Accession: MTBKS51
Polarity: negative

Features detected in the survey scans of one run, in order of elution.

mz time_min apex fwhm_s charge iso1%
1553.476 2.55 8.1e0 4 - -
504.088 2.55 5.4e1 3 - -
341.088 2.56 5.9e1 3 - -
263.993 2.56 2.1e1 3 - -
265.004 2.56 1.6e1 2 - -
103.056 2.57 3.3e1 3 - -
549.263 2.57 2.8e1 3 - -
132.041 2.57 2.3e1 3 - -
183.015 2.57 2.0e1 4 - -
1093.820 2.57 1.3e1 4 - -
562.111 2.57 1.0e1 4 - -
493.018 2.58 4.8e1 3 - -
534.088 2.58 4.2e1 3 - -
113.026 2.60 1.0e1 4 - -
392.109 2.61 5.7e1 3 - -
588.144 2.61 3.6e1 3 - -
342.073 2.62 3.0e1 3 - -
625.091 2.62 2.7e1 4 - -
1575.502 2.62 1.4e1 4 - -
433.999 2.62 1.2e1 4 - -
160.892 2.62 7.1e0 4 - -
358.020 2.63 2.8e1 8 - -
114.052 2.64 1.1e1 5 - -
218.880 2.64 6.2e0 3 - -
1413.440 2.65 7.1e0 5 - -
114.057 2.66 1.1e1 6 - -
206.968 2.66 8.1e0 4 - -
315.072 2.66 6.0e1 2 - -
392.001 2.67 4.6e1 3 - -
709.190 2.67 2.4e1 2 - -
120.005 2.67 1.3e1 5 - -
587.150 2.67 1.3e1 4 - -
101.025 2.67 1.3e1 3 - -
113.023 2.67 1.1e1 6 - -
547.135 2.69 6.3e1 4 - -
466.055 2.69 4.0e1 4 - -
161.044 2.69 1.9e1 11 - -
513.183 2.70 4.4e1 4 - -
657.215 2.70 3.5e1 3 - -
886.199 2.70 2.9e1 2 - -
658.228 2.70 1.1e1 3 - -
175.058 2.71 2.9e1 3 - -
1445.513 2.71 1.2e1 4 - -
146.082 2.71 2.3e1 2 - -
1253.868 2.72 7.1e0 5 - -
727.190 2.73 5.4e1 4 - -
146.933 2.73 8.1e0 6 - -
183.024 2.74 1.3e1 5 - -
1093.323 2.74 1.0e1 4 - -
341.091 2.74 7.1e0 4 - -
236.976 2.76 1.5e1 5 - -
385.168 2.76 9.2e0 6 - -
1406.939 2.76 8.1e0 7 - -
117.927 2.76 6.9e0 6 - -
116.927 2.78 3.2e1 29 - -
514.204 2.78 2.8e1 4 - -
611.142 2.79 1.5e1 3 - -
173.877 2.81 9.1e0 3 - -
146.936 2.82 7.1e0 6 - -
103.924 2.82 9.1e0 7 - -
358.024 2.83 2.4e1 3 - -
554.164 2.84 1.9e1 6 - -
979.150 2.86 4.8e1 3 - -
995.133 2.86 4.3e1 3 1 33
373.041 2.87 2.2e1 3 - -
226.878 2.87 2.2e1 3 - -
534.005 2.87 1.8e1 3 - -
977.331 2.87 1.1e1 3 - -
998.187 2.87 7.8e0 2 - -
233.060 2.87 7.1e0 3 - -
727.174 2.88 9.1e0 3 - -
134.985 2.88 6.1e0 7 - -
626.981 2.88 8.3e0 2 - -
132.866 2.89 6.2e0 5 - -
555.155 2.90 1.0e1 3 - -
583.153 2.92 1.5e1 3 - -
373.048 2.93 1.7e1 5 - -
174.880 2.93 6.6e0 4 - -
463.048 2.93 3.1e1 3 - -
1283.426 2.93 2.2e1 3 - -
709.186 2.94 1.3e1 5 - -
113.019 2.94 8.1e0 4 - -
570.197 2.95 2.6e1 2 - -
1459.485 2.95 1.8e1 4 - -
781.121 2.96 1.7e1 3 - -
152.891 2.97 1.3e1 3 - -
146.933 2.99 1.2e1 4 - -
833.290 3.01 3.8e1 4 - -
355.099 3.01 3.2e1 3 - -
480.073 3.01 1.1e1 4 - -
159.895 3.01 9.1e0 4 - -
102.948 3.02 2.0e1 17 - -
479.085 3.02 1.4e1 4 - -
322.091 3.03 4.4e1 3 - -
134.867 3.03 6.1e0 4 - -
405.135 3.04 2.7e1 5 - -
101.941 3.04 8.1e0 5 - -
405.143 3.05 1.7e1 6 - -
173.873 3.06 7.1e0 12 - -
170.831 3.07 1.0e1 4 - -
569.183 3.08 1.2e1 4 - -
386.055 3.09 3.8e1 2 - -
183.015 3.09 1.7e1 3 - -
1167.412 3.09 1.3e1 4 - -
387.067 3.09 1.0e1 3 - -
610.138 3.09 2.6e1 3 - -
453.137 3.09 8.1e0 2 - -
134.988 3.09 7.9e0 4 - -
1154.394 3.10 7.1e0 6 - -
1297.453 3.11 2.8e1 3 - -
306.074 3.12 4.2e1 6 - -
481.188 3.14 6.4e1 4 - -
462.034 3.14 9.1e0 3 - -
103.922 3.15 1.2e1 8 - -
117.930 3.15 7.1e0 7 - -
372.040 3.16 6.5e1 11 - -
101.023 3.16 3.5e1 3 - -
158.938 3.17 1.2e1 3 - -
146.934 3.18 8.1e0 5 - -
992.310 3.18 7.1e0 5 - -
1167.411 3.19 2.4e1 3 - -
183.012 3.20 2.5e1 8 - -
429.984 3.20 5.2e1 3 - -
1297.435 3.20 3.9e1 3 - -
435.949 3.20 9.2e0 3 - -
153.016 3.21 4.3e1 3 - -
152.011 3.21 4.0e1 4 - -
605.156 3.21 1.9e1 3 - -
373.032 3.21 1.6e1 3 - -
206.967 3.21 1.0e1 3 - -
385.106 3.22 4.5e1 3 - -
116.047 3.23 1.8e1 3 - -
209.042 3.23 1.5e1 4 - -
183.009 3.24 1.5e1 7 - -
137.010 3.25 6.1e1 6 - -
372.046 3.25 4.4e1 6 - -
175.058 3.25 1.6e1 5 - -
354.073 3.25 7.2e0 6 - -
1603.546 3.25 6.6e0 6 - -
1049.813 3.26 7.1e0 6 - -
305.154 3.26 6.8e0 3 - -
372.039 3.26 4.3e1 6 - -
161.049 3.26 1.0e1 5 - -
134.865 3.26 9.1e0 3 - -
132.870 3.26 6.6e0 2 - -
323.137 3.27 1.7e1 5 - -
486.038 3.28 6.2e1 3 - -
103.916 3.30 7.4e0 3 - -
383.091 3.30 6.1e0 3 - -
1474.552 3.31 7.1e0 3 - -
306.073 3.32 1.2e1 5 - -
132.869 3.32 6.2e0 3 - -
425.124 3.32 6.1e0 2 - -
102.949 3.33 2.1e1 9 - -
1005.380 3.33 1.6e1 5 - -
175.061 3.34 2.3e1 4 - -
1473.545 3.34 1.5e1 3 - -
103.919 3.34 9.1e0 4 - -
1043.123 3.37 6.9e1 3 - -
152.894 3.37 2.8e1 6 - -
1037.127 3.38 2.4e1 3 - -
494.612 3.38 1.6e1 5 - -
484.059 3.38 6.9e0 4 - -
248.847 3.39 7.0e1 4 - -
1042.117 3.39 5.8e1 3 - -
642.984 3.39 5.8e1 4 - -
115.919 3.39 1.2e1 7 - -
259.012 3.40 6.9e1 3 - -
1983.318 3.40 2.8e1 3 - -
643.975 3.40 2.5e1 3 - -
614.007 3.40 1.3e1 4 - -
115.925 3.40 1.2e1 4 - -
595.040 3.40 8.1e0 6 - -
740.183 3.40 7.9e0 6 - -
527.007 3.41 7.1e1 2 1 29
996.078 3.41 5.6e1 3 - -
624.145 3.41 5.4e1 3 - -
1093.047 3.41 3.1e1 2 - -
247.839 3.41 2.1e1 4 - -
372.041 3.42 4.5e1 15 1 23
420.006 3.42 1.9e1 4 - -
208.036 3.44 5.0e1 3 - -
397.992 3.44 3.6e1 2 - -
531.035 3.44 3.2e1 2 1 50
547.163 3.46 1.8e1 3 - -
1807.632 3.48 1.9e1 3 - -
358.030 3.48 1.0e1 3 - -
551.165 3.49 2.2e1 5 - -
103.918 3.50 1.2e1 3 - -
170.827 3.51 1.1e1 3 - -
178.975 3.51 7.1e0 4 - -
183.014 3.52 2.1e1 8 - -
1216.426 3.53 4.4e1 6 - -
1056.855 3.53 2.4e1 7 - -
1056.374 3.53 1.7e1 4 - -
385.085 3.53 5.7e1 5 - -
223.061 3.53 1.6e1 5 - -
1325.492 3.53 8.1e0 4 - -
162.980 3.53 7.1e0 4 - -
402.101 3.53 6.1e0 4 - -
626.137 3.54 5.7e1 2 - -
156.887 3.54 6.1e0 5 - -
1216.400 3.55 3.4e1 8 1 97
429.133 3.55 2.4e1 5 - -
102.947 3.55 2.0e1 8 - -
170.836 3.55 1.1e1 4 - -
136.871 3.55 6.1e0 4 - -
498.000 3.56 2.2e1 2 - -
417.096 3.56 8.1e0 3 - -
756.192 3.57 6.6e1 4 - -
358.028 3.57 1.6e1 5 - -
172.835 3.57 1.0e1 5 - -
1128.364 3.58 1.3e1 4 - -
593.148 3.59 4.9e1 3 - -
1376.450 3.59 3.5e1 6 2 90
337.101 3.59 3.4e1 2 - -
611.145 3.59 2.2e1 4 - -
135.047 3.59 8.4e0 5 - -
1377.477 3.60 2.9e1 7 - -
1128.890 3.60 1.4e1 4 - -
173.865 3.60 6.8e0 6 - -
549.250 3.61 3.3e1 2 - -
1288.397 3.63 1.3e1 8 - -
1223.397 3.63 7.1e0 4 - -
175.061 3.64 2.7e1 4 - -
102.948 3.64 1.8e1 9 - -
170.828 3.64 1.2e1 4 - -
1377.987 3.64 1.2e1 5 - -
1224.410 3.64 9.1e0 5 - -
1536.505 3.65 2.0e1 6 - -
137.008 3.66 5.5e1 18 - -
1536.535 3.66 2.5e1 5 - -
1288.925 3.66 1.4e1 7 - -
1537.996 3.66 1.3e1 4 - -
310.089 3.66 1.0e1 3 - -
172.828 3.67 7.1e0 4 - -
581.172 3.68 2.0e1 5 - -
591.019 3.68 9.1e0 4 - -
247.057 3.70 6.5e1 5 - -
609.186 3.70 1.1e1 5 - -
455.099 3.70 2.6e1 5 - -
448.050 3.70 1.4e1 6 - -
1609.031 3.70 7.1e0 6 - -
103.918 3.71 1.2e1 9 - -
385.117 3.73 3.0e1 4 - -
175.059 3.73 1.9e1 7 - -
1857.124 3.73 1.0e1 2 - -
763.167 3.74 4.3e1 3 - -
808.187 3.74 2.1e1 3 - -
306.079 3.74 2.1e1 4 - -
841.138 3.75 4.6e1 3 - -
828.099 3.75 4.5e1 3 - -
447.051 3.75 4.4e1 3 - -
1134.298 3.75 4.3e1 4 - -
890.089 3.75 2.6e1 3 - -
183.019 3.75 1.6e1 3 - -
831.090 3.75 1.4e1 3 - -
117.928 3.75 8.1e0 6 - -
785.138 3.76 1.1e1 6 - -
359.003 3.77 3.4e1 3 - -
101.025 3.77 1.8e1 4 - -
372.040 3.78 3.3e1 11 - -
784.152 3.78 1.9e1 7 - -
449.053 3.79 7.1e0 6 - -
466.078 3.81 4.7e1 3 - -
583.193 3.81 4.3e1 3 - -
578.101 3.81 5.2e1 3 - -
389.122 3.82 4.6e1 2 - -
863.122 3.83 5.3e1 4 - -
1017.691 3.83 2.6e1 3 - -
510.984 3.83 2.4e1 5 - -
367.101 3.84 6.6e1 2 - -
1181.304 3.84 6.5e1 2 1 64
822.144 3.84 6.0e1 4 - -
400.099 3.84 5.8e1 4 - -
237.076 3.84 5.7e1 3 - -
522.970 3.84 5.7e1 3 - -
823.144 3.84 5.6e1 3 - -
371.091 3.84 3.0e1 3 - -
867.150 3.84 3.0e1 4 - -
803.219 3.84 2.3e1 4 - -
652.222 3.84 2.2e1 3 - -
1649.306 3.84 2.2e1 3 - -
884.149 3.84 2.1e1 2 - -
1594.370 3.84 1.8e1 3 - -
563.181 3.84 1.8e1 4 - -
672.229 3.84 1.3e1 4 - -
474.000 3.84 1.3e1 4 - -
939.295 3.84 1.2e1 3 - -
132.864 3.84 1.1e1 5 - -
528.034 3.85 6.0e1 4 - -
485.036 3.85 5.5e1 3 - -
266.079 3.85 5.1e1 4 - -
453.102 3.85 4.2e1 4 - -
970.071 3.85 2.8e1 5 - -
601.092 3.85 2.2e1 4 - -
191.029 3.86 6.8e1 3 - -
170.835 3.86 2.0e1 5 - -
649.167 3.86 1.2e1 3 - -
520.003 3.86 5.6e1 4 - -
493.095 3.86 2.0e1 4 - -
468.149 3.87 5.9e1 4 - -
719.075 3.87 1.6e1 5 - -
1071.220 3.91 4.1e1 2 - -
864.138 3.91 2.4e1 4 - -
863.183 3.92 5.1e1 4 - -
713.105 3.92 4.4e1 3 - -
627.948 3.92 4.4e1 3 - -
693.089 3.92 2.7e1 4 - -
578.974 3.92 2.6e1 4 - -
879.173 3.92 6.5e1 4 - -
957.118 3.92 6.4e1 3 1 46
477.576 3.92 4.5e1 2 - -
515.028 3.92 3.2e1 3 - -
532.983 3.92 3.2e1 3 - -
636.109 3.92 3.2e1 3 - -
895.181 3.92 2.6e1 4 - -
477.709 3.92 2.1e1 2 - -
847.141 3.92 2.0e1 3 - -
661.123 3.93 4.8e1 4 1 43
931.175 3.93 9.1e0 4 - -
629.923 3.93 8.6e0 3 - -
891.160 3.94 4.1e1 3 - -
311.925 3.94 2.6e1 3 - -
677.108 3.94 2.2e1 3 - -
183.014 3.94 1.7e1 7 - -
551.174 3.96 6.8e1 3 - -
390.117 3.96 2.9e1 3 - -
916.096 3.97 3.3e1 4 - -
151.040 3.97 2.3e1 3 - -
427.093 3.97 6.5e1 3 - -
771.233 3.97 5.5e1 5 - -
775.175 3.97 4.1e1 3 - -
193.048 3.97 3.1e1 4 - -
680.133 3.97 1.1e1 4 - -
594.159 3.97 1.0e1 6 - -
168.832 3.97 8.1e0 6 - -
607.156 3.98 6.3e1 4 - -
722.110 3.98 5.4e1 4 - -
827.150 3.98 5.4e1 3 - -
535.989 3.98 4.7e1 4 - -
221.079 3.98 3.4e1 4 - -
820.147 3.98 2.3e1 2 - -
837.164 3.98 2.3e1 3 - -
740.196 3.98 2.1e1 4 - -
769.211 3.99 6.7e1 4 1 38
509.985 3.99 6.5e1 4 - -
455.071 3.99 5.3e1 4 - -
295.079 3.99 3.4e1 3 - -
440.034 3.99 3.0e1 3 - -
922.107 3.99 2.5e1 3 - -
191.032 3.99 2.4e1 4 - -
583.950 3.99 1.8e1 3 - -
612.145 3.99 1.2e1 4 - -
533.050 3.99 1.2e1 3 - -
121.029 4.00 1.4e1 2 - -
172.835 4.00 1.3e1 5 - -
649.240 4.02 3.0e1 6 - -
667.180 4.02 2.7e1 4 - -
837.358 4.02 2.5e1 4 - -
195.064 4.03 2.2e1 3 - -
372.030 4.03 1.7e1 5 - -
605.065 4.03 1.4e1 4 - -
481.052 4.04 4.9e1 5 - -
355.102 4.06 5.5e1 4 - -
183.016 4.06 1.7e1 6 - -
102.948 4.07 2.2e1 6 - -
372.041 4.07 2.1e1 5 - -
635.053 4.08 3.6e1 4 - -
478.073 4.08 3.3e1 4 - -
771.217 4.08 9.1e0 6 - -
755.199 4.08 6.1e1 5 - -
193.053 4.08 3.3e1 4 - -
747.250 4.08 2.3e1 4 1 33
115.916 4.08 8.6e0 5 - -
146.940 4.10 1.0e1 3 - -
262.861 4.10 7.9e0 4 - -
536.163 4.11 9.8e0 4 - -
162.981 4.12 8.9e0 7 - -
134.989 4.12 6.6e0 4 - -
646.058 4.13 1.8e1 4 - -
668.258 4.14 9.1e0 4 - -
692.057 4.14 5.0e1 3 - -
607.177 4.14 1.2e1 6 - -
759.227 4.14 7.1e0 7 - -
170.830 4.15 1.0e1 6 - -
174.877 4.15 7.6e0 6 - -
487.147 4.16 1.1e1 4 - -
1586.690 4.16 6.1e0 5 - -
369.083 4.18 3.4e1 3 - -
353.100 4.18 2.6e1 5 - -
452.021 4.18 2.0e1 3 - -
334.098 4.19 1.5e1 3 - -
207.028 4.19 1.2e1 4 - -
581.180 4.19 1.0e1 5 - -
225.108 4.19 9.1e0 5 - -
387.163 4.19 2.2e1 4 - -
172.831 4.19 1.3e1 5 - -
133.015 4.20 1.5e1 4 - -
115.004 4.20 1.4e1 2 - -
